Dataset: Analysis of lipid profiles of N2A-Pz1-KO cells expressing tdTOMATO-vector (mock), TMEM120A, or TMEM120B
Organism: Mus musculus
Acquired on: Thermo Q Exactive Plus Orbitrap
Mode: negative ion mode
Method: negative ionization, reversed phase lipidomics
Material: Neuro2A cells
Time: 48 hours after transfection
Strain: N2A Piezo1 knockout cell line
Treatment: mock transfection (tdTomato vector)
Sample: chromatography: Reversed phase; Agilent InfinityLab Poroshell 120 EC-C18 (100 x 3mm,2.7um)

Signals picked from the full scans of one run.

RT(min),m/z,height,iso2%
14.02,472.3862,1.1e5,-
14.02,569.5262,9.9e4,-
14.02,486.8976,7.5e4,-
14.03,605.4784,3.2e5,-
14.03,705.5549,1.3e5,-
14.03,892.6462,1.2e5,-
14.03,796.5664,1.2e5,-
14.03,879.6347,1.1e5,-
14.03,213.1497,8.9e4,-
14.03,627.5488,7.5e4,-
14.03,270.2519,7.0e4,-
14.03,646.5610,6.3e4,-
14.03,515.4712,6.1e4,-
14.03,256.2396,6.0e4,-
14.04,449.3612,2.9e5,-
14.04,473.3825,2.5e5,-
14.04,541.5208,1.4e5,-
14.04,976.1866,6.5e4,-
14.04,1163.7527,5.2e4,-
14.04,773.5806,5.0e4,-
14.04,751.5710,4.5e4,-
14.05,818.5732,2.6e5,-
14.05,621.4737,1.0e5,-
14.05,428.3800,1.0e5,-
14.05,257.2398,9.8e4,-
14.05,825.5814,6.9e4,-
14.05,845.8468,5.4e4,-
14.05,792.6148,3.2e5,-
14.05,435.4206,2.8e5,-
14.05,253.1445,6.6e4,-
14.05,477.0275,4.8e4,-
14.05,431.0479,4.7e4,-
14.05,445.3703,4.7e4,-
14.06,757.5612,1.7e5,-
14.06,211.0976,1.2e5,-
14.06,731.5695,1.1e5,-
14.06,528.4499,8.8e4,-
14.06,851.6065,8.1e4,-
14.06,463.3460,6.7e4,-
14.06,962.6731,6.4e4,-
